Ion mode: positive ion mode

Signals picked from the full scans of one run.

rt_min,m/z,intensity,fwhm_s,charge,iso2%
10.61,502.501,5.8e3,2,-,-
10.61,605.552,5.7e3,3,-,-
10.61,820.614,5.7e3,3,-,-
10.61,423.225,5.5e3,1,-,-
10.61,611.537,4.7e3,2,-,-
10.61,284.920,2.8e3,2,-,-
10.62,347.816,1.5e4,12,-,-
10.62,421.228,1.4e4,2,-,-
10.62,100.956,1.4e4,4,-,-
10.62,248.900,1.2e4,11,-,-
10.62,143.980,1.1e4,2,-,-
10.62,242.913,1.1e4,6,-,-
10.62,378.747,1.1e4,2,-,-
10.62,335.166,9.9e3,2,-,-
10.62,420.765,9.2e3,2,-,-
10.62,370.750,8.2e3,3,-,-
10.62,625.519,8.0e3,3,1,-
10.62,485.744,6.6e3,2,2,-
10.62,484.284,5.4e3,3,-,-
10.62,369.739,5.1e3,2,-,-
10.62,472.233,4.3e3,3,-,-
10.62,429.723,4.3e3,3,-,-
10.62,404.286,4.1e3,2,-,-
10.62,420.262,3.8e3,2,-,-
10.62,359.165,3.7e3,2,-,-
10.62,629.554,3.6e3,2,-,-
10.62,389.256,3.5e3,2,-,-
10.62,202.895,3.3e3,7,-,-
10.62,269.919,3.1e3,2,-,-
10.62,247.891,1.9e4,4,-,-
10.62,406.752,1.3e4,2,2,-
10.62,299.889,8.6e3,3,1,-
10.62,389.732,5.8e3,2,-,-
10.62,393.745,3.5e3,2,-,-
10.62,481.724,3.1e3,3,-,-
10.62,494.240,3.0e3,3,-,-
10.63,124.956,1.3e4,4,-,-
10.63,303.882,6.9e3,7,-,-
10.63,215.924,5.7e3,7,-,-
10.63,265.900,4.7e3,10,-,-
10.63,108.961,4.7e3,6,-,-
10.63,135.992,4.5e3,4,-,-
10.63,173.929,4.3e3,14,-,-
10.63,467.711,3.1e3,2,-,-
10.63,94.965,2.7e3,4,-,-
10.63,369.350,1.5e4,4,1,-
10.63,953.432,1.4e4,1,-,-
10.63,126.970,1.2e4,3,-,-
10.63,941.398,8.2e3,1,-,-
10.63,969.417,8.1e3,1,-,-
10.63,167.986,6.9e3,4,-,-
10.63,971.417,6.8e3,1,-,-
10.63,254.915,6.5e3,3,-,-
10.63,155.974,4.9e3,4,-,-
10.63,223.987,4.8e3,9,-,-
10.63,213.886,3.8e3,2,-,-
10.63,189.113,3.5e3,4,-,-
10.63,200.972,3.4e3,3,-,-
10.63,466.713,3.2e3,2,-,-
10.63,296.860,3.1e3,3,-,-
10.63,388.254,3.1e3,4,-,-
10.63,462.820,3.0e3,2,-,-
10.64,225.911,1.4e4,3,-,-
10.64,133.927,9.8e3,3,-,-
10.64,91.504,7.0e3,6,-,-
10.64,127.965,6.2e3,2,-,-
10.64,186.955,6.0e3,6,-,-
10.64,238.943,5.6e3,3,-,-
10.64,231.901,5.5e3,3,-,-
10.64,197.915,5.1e3,3,-,-
10.64,243.922,4.9e3,2,-,-
10.64,201.976,4.2e3,2,-,-
10.64,294.862,3.7e3,3,-,-
10.64,493.237,2.8e3,2,-,-
10.64,432.281,2.3e3,3,-,-
10.64,111.983,1.8e4,11,-,-
10.64,90.506,1.8e4,5,-,-
10.64,258.887,1.7e4,10,-,-
10.64,112.977,1.3e4,2,-,-
10.64,184.002,1.1e4,11,-,-
10.64,163.097,7.1e3,6,-,-
10.64,277.856,5.9e3,3,-,-
10.64,148.086,5.2e3,4,-,-
10.64,149.081,4.8e3,6,-,-
10.64,184.985,3.7e3,4,-,-
10.64,195.991,3.3e3,7,-,-
10.64,72.937,2.7e3,28,-,-
10.64,250.893,2.7e3,8,-,-
10.64,69.994,2.5e3,2,-,-
10.65,247.167,1.6e4,4,-,-
10.65,68.993,1.0e4,7,-,-
10.65,98.512,8.4e3,17,-,-
10.65,125.082,8.4e3,6,-,-
10.65,245.914,4.3e3,6,-,-
10.65,282.907,3.7e3,6,-,-
10.65,117.957,3.4e3,7,-,-
10.65,305.903,2.4e3,10,-,-
10.66,275.888,1.4e4,9,-,-
10.66,276.895,1.2e4,29,-,-
10.66,165.112,7.2e3,5,-,-
10.66,99.512,6.5e3,6,-,-
10.66,136.462,4.3e3,7,-,-
10.66,280.887,3.3e3,4,-,-
10.66,100.509,2.8e3,6,-,-
10.66,127.456,2.7e3,6,-,-
10.66,149.955,5.5e3,7,-,-
10.66,156.986,5.4e3,7,-,-
10.66,90.008,4.1e3,4,-,-
10.66,304.893,2.5e3,8,-,-
10.67,61.007,7.1e3,8,-,-
10.67,189.960,3.5e3,3,-,-
10.68,112.956,1.6e4,12,-,-
10.68,176.971,1.4e4,14,-,-
10.68,236.939,6.3e3,17,-,-
10.68,82.014,4.7e3,16,-,-
10.68,392.815,1.1e4,8,-,-
10.68,118.064,1.0e4,10,-,-
10.68,134.115,2.6e3,16,-,-
10.69,282.903,3.7e3,2,-,-
10.69,167.548,3.3e3,14,-,-
10.69,73.531,2.9e3,10,-,-
10.69,288.920,9.9e3,6,-,-
10.69,154.003,4.2e3,14,-,-
10.69,349.855,2.5e3,9,-,-
10.70,156.040,4.8e3,4,-,-
10.70,191.939,3.8e3,37,-,-
10.70,226.955,3.2e3,3,-,-
10.70,211.954,2.5e3,23,-,-
10.71,338.896,2.9e3,5,-,-
10.71,315.876,2.7e3,12,-,-
10.71,290.941,2.6e3,2,-,-
10.71,254.948,2.4e3,8,-,-
10.71,148.976,6.4e3,14,-,-
10.71,325.870,3.4e3,12,-,-
10.71,240.968,2.4e3,3,-,-
10.72,167.011,2.1e4,17,-,-
10.72,168.022,2.4e3,12,-,-
10.72,208.942,1.9e4,14,-,-
10.72,297.875,7.6e3,10,-,-
10.72,237.907,5.4e3,9,-,-
10.72,244.946,5.3e3,10,-,-
10.72,261.891,3.6e3,2,-,-
10.72,176.553,3.2e3,25,-,-
10.72,56.965,3.2e3,14,-,-
10.72,241.995,2.7e3,6,-,-
10.73,131.968,6.2e3,3,-,-
10.73,338.902,2.8e3,13,-,-
10.73,372.867,3.9e3,10,1,-
10.73,226.952,3.2e3,1,-,-
10.74,199.983,2.7e3,4,-,-
10.74,194.153,6.2e3,45,-,-
10.75,125.085,3.0e3,1,-,-
10.76,261.895,3.9e3,24,-,-
10.78,131.968,5.2e3,3,-,-
10.78,307.907,2.9e3,4,-,-
10.78,231.901,3.1e3,4,-,-
10.79,302.925,5.5e3,19,-,-
10.79,226.955,3.1e3,11,-,-
10.81,199.976,2.9e3,14,-,-
10.82,90.008,2.3e3,9,-,-
10.82,218.974,7.2e3,21,-,-
10.83,246.864,2.6e3,7,-,-
10.83,243.922,2.6e3,11,-,-
10.84,321.896,2.4e3,48,-,-
10.85,259.895,7.8e3,2,-,-
10.86,320.828,2.3e3,26,-,-
10.87,318.899,6.2e3,21,-,-
10.87,195.956,4.6e3,2,-,-
10.88,279.910,3.1e3,3,-,-
10.90,243.919,2.5e3,3,-,-
10.90,334.870,4.2e3,21,-,-
10.90,254.997,2.9e3,2,-,-
10.90,166.468,2.5e3,15,-,-
10.91,246.864,3.4e3,8,-,-
10.91,231.901,3.0e3,7,-,-
10.91,175.534,2.6e3,25,-,-
10.93,155.989,5.1e3,14,-,-
10.93,220.023,2.3e3,8,-,-
10.94,195.959,5.2e3,14,-,-
10.94,259.892,9.0e3,14,-,-
10.94,152.994,4.2e3,32,-,-
10.95,217.994,2.9e3,17,-,-
10.96,234.946,4.1e3,19,-,-
10.97,305.901,5.4e3,8,-,-
10.97,236.939,5.0e3,5,-,-
10.98,295.880,2.9e3,15,-,-
10.98,352.879,2.5e3,24,-,-
10.99,336.909,5.9e3,30,-,-
10.99,145.955,2.8e3,26,-,-
11.00,277.863,2.3e3,4,-,-
11.00,88.953,1.8e4,2,-,-
11.00,188.920,1.2e4,3,-,-
11.00,88.023,8.1e3,1,-,-
11.00,350.835,7.6e3,2,-,-
11.00,100.112,7.5e3,1,-,-
11.00,77.039,7.1e3,2,-,-
11.00,368.848,6.2e3,2,-,-
11.00,480.797,4.3e3,3,-,-
11.00,187.927,3.3e3,2,-,-
11.00,317.055,2.6e3,2,-,-
11.01,323.879,3.3e3,33,-,-
11.01,307.903,3.9e3,42,-,-
11.01,279.910,3.5e3,7,-,-
11.03,231.901,2.7e3,2,-,-
11.04,347.818,4.1e3,22,-,-
11.04,155.993,4.2e3,3,-,-
11.05,278.935,3.5e3,22,-,-
11.05,243.922,2.5e3,2,-,-
11.05,425.842,2.5e3,16,-,-
11.06,190.965,2.8e3,28,-,-
11.07,272.926,2.7e3,3,-,-
11.07,246.861,2.7e3,6,-,-
11.09,142.964,6.8e3,9,-,-
11.09,425.835,2.3e3,3,-,-
11.10,247.891,3.3e3,8,-,-
11.10,231.904,2.7e3,2,-,-
11.11,236.942,4.1e3,3,-,-
11.11,325.915,3.3e3,56,-,-
11.11,274.958,2.7e3,4,-,-
11.11,195.960,5.3e3,6,-,-
11.12,305.898,6.8e3,10,-,-
11.12,261.898,3.0e3,3,-,-
11.13,258.887,3.5e3,14,-,-
11.13,234.946,3.0e3,5,-,-
11.15,243.922,2.3e3,7,-,-
11.16,155.975,4.0e3,3,-,-
11.16,354.919,3.8e3,43,-,-
11.16,334.875,2.5e3,5,-,-
11.18,305.901,6.8e3,17,-,-
11.19,261.898,3.0e3,3,-,-
11.19,231.904,2.3e3,3,-,-
11.19,149.941,2.3e3,4,-,-
11.20,111.983,5.0e3,4,-,-
11.20,216.089,2.4e3,2,-,-
11.20,254.997,4.2e3,14,-,-
11.21,261.895,2.8e3,2,-,-
11.23,111.968,5.3e3,4,-,-
11.24,142.976,6.1e3,3,-,-
11.25,236.939,4.7e3,3,-,-
11.26,219.005,5.9e3,40,-,-
11.27,307.910,2.7e3,2,-,-
11.29,217.997,3.0e3,2,-,-
11.30,220.169,2.6e3,7,-,-
11.30,425.839,2.3e3,32,-,-
11.31,261.898,2.7e3,6,-,-
11.31,254.997,4.4e3,6,-,-
11.31,231.904,2.5e3,10,-,-
11.32,247.891,3.0e3,12,-,-
11.33,274.958,3.6e3,10,-,-
11.33,217.997,2.8e3,3,-,-
11.34,142.974,6.2e3,5,-,-
11.35,220.163,2.6e3,2,-,-
11.36,255.000,4.7e3,3,-,-
11.37,272.933,2.8e3,7,-,-
11.38,236.939,4.0e3,8,-,-
11.39,279.907,4.7e3,15,-,-
11.45,216.086,2.5e3,2,-,-
11.45,239.962,2.5e3,4,-,-
11.47,274.961,3.1e3,2,-,-
11.47,112.978,2.7e3,18,-,-
11.48,325.921,3.0e3,3,-,-
11.49,231.904,2.7e3,5,-,-
11.50,77.039,1.2e4,1,-,-
11.50,350.834,7.7e3,2,-,-
11.50,280.099,7.0e3,2,-,-
11.50,100.112,6.3e3,1,-,-
11.50,368.847,5.7e3,2,-,-
11.50,458.863,4.1e3,2,-,-
11.50,187.929,3.9e3,2,-,-
11.50,216.952,3.7e3,1,-,-
11.50,275.983,3.0e3,6,-,-
11.50,101.950,2.4e3,16,-,-
11.50,491.844,2.4e3,3,-,-
11.51,257.979,7.9e3,3,-,-
11.51,236.939,3.8e3,6,-,-
11.51,155.980,3.2e3,2,-,-
11.52,307.904,2.6e3,4,-,-
11.53,255.000,4.3e3,5,-,-
11.53,271.916,8.7e3,2,-,-
11.54,220.169,2.9e3,6,-,-
11.55,261.898,2.3e3,17,-,-
11.55,257.975,8.7e3,3,-,-
11.56,276.899,2.4e3,3,-,-
11.56,191.939,2.7e3,33,-,-
11.58,218.000,2.7e3,3,-,-
11.59,217.994,2.4e3,8,-,-
11.62,271.916,8.0e3,7,-,-
11.62,219.008,3.8e3,2,-,-
11.62,231.907,3.3e3,8,-,-
11.62,239.966,2.7e3,4,-,-
11.62,260.925,3.6e3,23,-,-
11.63,307.904,2.7e3,9,-,-
11.64,169.976,3.4e3,17,-,-
11.65,254.997,4.0e3,10,-,-
11.65,236.942,3.5e3,6,-,-
11.66,220.169,2.9e3,4,-,-
11.68,155.980,2.7e3,3,-,-
11.74,316.052,3.7e3,60,-,-
11.75,275.990,2.4e3,3,-,-
11.76,274.965,3.7e3,4,-,-
11.76,239.966,2.9e3,9,-,-
11.77,255.942,8.0e3,5,-,-
11.77,307.910,2.3e3,7,-,-
11.78,236.942,3.4e3,8,-,-
11.79,257.975,9.2e3,10,1,-
11.79,239.969,2.9e3,5,-,-
11.80,231.907,3.3e3,8,-,-
11.83,255.000,4.3e3,3,-,-
11.83,263.928,2.4e3,7,-,-
11.86,254.997,4.0e3,2,-,-
11.87,239.962,2.8e3,3,-,-
11.87,191.939,2.5e3,2,-,-
11.87,220.169,3.1e3,8,-,-
11.88,236.939,3.0e3,2,-,-
11.89,255.942,8.5e3,6,-,-
11.89,255.000,4.0e3,5,-,-
11.89,131.972,2.6e3,8,-,-
11.90,260.922,2.6e3,3,-,-
11.90,216.083,2.5e3,6,-,-
11.91,239.966,2.9e3,2,-,-
11.92,191.942,2.5e3,3,-,-
11.92,271.916,5.8e3,3,-,-
11.92,274.965,4.0e3,7,-,-
11.93,218.000,2.4e3,3,-,-
11.94,275.984,2.4e3,2,-,-
11.95,307.904,2.3e3,2,-,-
11.96,271.920,5.8e3,2,-,-
11.96,239.969,2.9e3,2,-,-
